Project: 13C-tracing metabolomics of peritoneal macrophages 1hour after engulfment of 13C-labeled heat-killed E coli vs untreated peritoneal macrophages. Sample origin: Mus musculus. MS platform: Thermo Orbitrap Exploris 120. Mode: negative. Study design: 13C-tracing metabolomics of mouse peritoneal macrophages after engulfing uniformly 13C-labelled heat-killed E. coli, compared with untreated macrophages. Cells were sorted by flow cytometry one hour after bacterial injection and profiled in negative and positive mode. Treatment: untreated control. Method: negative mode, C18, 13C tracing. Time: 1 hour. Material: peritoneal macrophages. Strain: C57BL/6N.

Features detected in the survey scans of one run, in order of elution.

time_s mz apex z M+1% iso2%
26 115.040 1.3e5 - - -
26 157.123 1.7e5 - - -
27 127.001 2.5e5 - - -
27 103.040 4.1e5 - - -
27 129.056 1.7e5 - - -
28 127.001 2.8e5 - - -
29 177.968 2.0e5 - - -
29 129.056 1.6e5 - - -
29 94.981 1.2e5 - - -
29 83.025 4.7e5 - - -
29 98.025 1.7e5 - - -
30 194.906 5.0e5 - - -
30 117.929 2.7e5 - - -
30 114.934 1.2e5 - - -
30 342.998 4.4e5 - - -
30 216.854 3.7e5 - - -
30 365.988 1.3e5 - - -
30 78.919 7.2e5 - - -
30 369.983 2.9e5 1 10 -
30 370.056 1.3e5 1 22 -
31 191.020 9.2e5 - - -
31 368.985 2.7e5 - - -
31 174.992 2.4e5 - - -
31 345.003 1.2e5 - - -
31 172.998 5.3e5 2 12 -
31 356.993 4.6e5 - - -
31 333.023 2.9e5 - - -
31 565.048 2.6e5 1 21 -
31 335.048 2.5e5 - - -
31 445.968 2.4e5 - - -
31 313.053 1.5e5 - - -
31 697.010 1.4e5 1 47 -
31 324.051 1.3e5 - - -
31 370.980 1.2e5 - - -
31 700.022 9.5e4 - - -
31 446.966 8.8e4 - - -
31 354.061 8.7e5 1 12 4
31 351.012 7.7e5 1 12 -
31 606.075 6.8e5 1 19 -
31 83.025 5.6e5 - - -
31 426.998 5.2e5 1 11 7
31 302.534 4.7e5 - - -
31 678.039 3.8e5 1 42 14
31 166.008 3.6e5 2 11 -
31 659.068 3.0e5 1 20 -
31 444.971 2.9e5 - - -
31 677.041 2.6e5 - - -
31 173.996 2.5e5 - - -
31 284.033 1.7e5 - - -
31 329.532 1.5e5 - - -
31 696.011 1.3e5 - - -
31 494.049 9.1e4 - - -
31 165.010 8.4e4 - - -
31 391.009 5.4e5 1 17 -
31 173.009 2.3e5 1 17 -
31 68.014 1.7e5 - - -
31 86.025 1.2e5 - - -
31 112.986 1.2e5 - - -
31 164.510 9.4e4 - - -
31 330.028 9.4e4 - - -
32 215.067 4.6e5 1 10 -
32 338.067 4.4e5 - - -
32 315.042 4.1e5 1 16 -
32 78.959 2.3e5 - - -
32 273.966 1.7e5 - - -
32 210.029 1.1e5 - - -
32 558.065 6.8e5 1 23 -
32 289.996 4.2e5 - - -
32 288.998 1.0e5 - - -
32 121.030 1.0e5 - - -
32 351.997 6.0e5 - - -
32 402.995 1.7e5 - - -
32 173.497 1.0e5 - - -
33 427.007 6.1e5 1 11 -
33 389.051 5.4e5 - - -
33 268.916 5.1e5 - - -
33 461.082 4.6e5 1 17 -
33 477.077 2.5e5 - - -
33 353.995 2.5e5 - - -
33 284.911 2.1e5 - - -
33 192.959 1.8e5 - - -
33 358.948 9.2e4 - - -
33 446.974 8.8e4 - - -
33 448.989 8.4e4 - - -
33 389.060 8.3e5 - - -
33 161.046 5.7e5 - - -
33 445.978 4.5e5 - - -
33 338.989 3.9e5 - - -
33 266.958 3.5e5 - - -
33 282.953 2.9e5 - - -
33 444.980 2.7e5 - - -
33 182.997 2.3e5 - - -
33 354.984 2.3e5 - - -
33 152.986 1.5e5 - - -
33 524.984 1.4e5 - - -
33 216.981 1.2e5 - - -
33 138.971 1.1e5 - - -
33 114.020 1.1e5 - - -
33 326.980 8.9e4 - - -
33 229.012 9.8e5 1 9 -
33 171.006 8.5e5 - - -
33 356.999 6.4e5 - - -
33 147.030 6.4e5 - - -
33 511.247 4.1e5 - - -
33 261.073 3.6e5 - - -
33 145.051 3.2e5 - - -
33 173.831 2.8e5 1 19 47
33 245.103 2.6e5 - - -
33 215.092 2.6e5 - - -
33 426.022 2.3e5 - - -
33 187.061 2.2e5 - - -
33 326.989 2.2e5 - - -
33 289.033 2.1e5 - - -
33 286.843 2.0e5 - - -
33 198.893 1.9e5 - - -
33 103.004 1.9e5 - - -
33 144.870 1.6e5 - - -
33 289.068 1.6e5 - - -
33 98.956 1.4e5 - - -
33 331.055 1.3e5 - - -
33 204.051 1.2e5 - - -
33 292.081 1.2e5 - - -
33 233.103 1.1e5 - - -
33 428.847 1.1e5 - - -
33 130.051 1.0e5 - - -
33 313.044 1.0e5 - - -
33 290.775 9.6e4 - - -
33 166.975 8.9e4 - - -
33 145.014 8.8e4 - - -
33 231.062 8.6e4 - - -
33 129.019 7.7e5 1 13 -
33 154.928 7.6e5 - - -
33 197.895 7.2e5 1 12 -
33 640.140 6.5e5 1 33 -
33 244.023 5.2e5 - - -
33 173.046 4.4e5 - - -
33 314.905 4.3e5 - - -
33 115.004 3.7e5 - - -
33 219.087 3.6e5 - - -
33 282.963 3.4e5 - - -
33 85.029 3.3e5 - - -
33 178.884 3.0e5 - - -
33 364.945 2.7e5 - - -
33 203.092 2.7e5 - - -
33 478.088 2.7e5 - - -
33 231.087 2.4e5 - - -
33 360.070 2.4e5 - - -
33 111.009 2.2e5 - - -
33 146.867 2.1e5 - - -
33 189.863 2.1e5 - - -
33 346.993 2.0e5 - - -
33 201.077 2.0e5 - - -
33 268.983 1.9e5 - - -
33 205.072 1.8e5 - - -
33 217.072 1.7e5 - - -
33 189.077 1.6e5 - - -
33 305.069 1.6e5 - - -
33 99.926 1.6e5 - - -
33 273.098 1.3e5 - - -
33 342.060 1.3e5 - - -
33 112.937 1.2e5 - - -
33 247.082 1.2e5 - - -
33 572.080 1.2e5 - - -
33 233.007 1.1e5 - - -
33 526.824 1.1e5 - - -
33 250.860 9.2e4 - - -
34 172.832 8.8e5 - - -
34 233.078 7.6e5 1 12 -
34 308.099 7.4e5 1 15 -
34 322.045 7.1e5 1 16 -
34 185.013 7.0e5 - - -
34 216.928 6.1e5 - - -
34 421.006 5.9e5 1 20 -
34 158.925 5.9e5 - - -
34 105.019 5.2e5 - - -
34 167.997 4.8e5 - - -
34 245.043 4.7e5 - - -
34 94.925 4.6e5 - - -
34 206.870 4.2e5 - - -
34 188.866 4.2e5 - - -
34 390.900 3.7e5 - - -
34 208.867 3.4e5 - - -
34 254.913 3.2e5 - - -
34 445.053 3.1e5 - - -
34 193.035 3.1e5 - - -
34 412.882 3.0e5 - - -
34 267.072 2.9e5 - - -
34 166.835 2.9e5 - - -
34 159.066 2.9e5 - - -
34 154.975 2.6e5 - - -
34 230.007 2.4e5 - - -
34 147.959 2.3e5 - - -
34 178.940 2.3e5 - - -
34 187.098 2.1e5 - - -
34 236.957 1.9e5 - - -
34 102.056 1.8e5 - - -
34 268.870 1.8e5 - - -
34 149.046 1.7e5 - - -
34 150.890 1.7e5 - - -
34 253.050 1.5e5 - - -
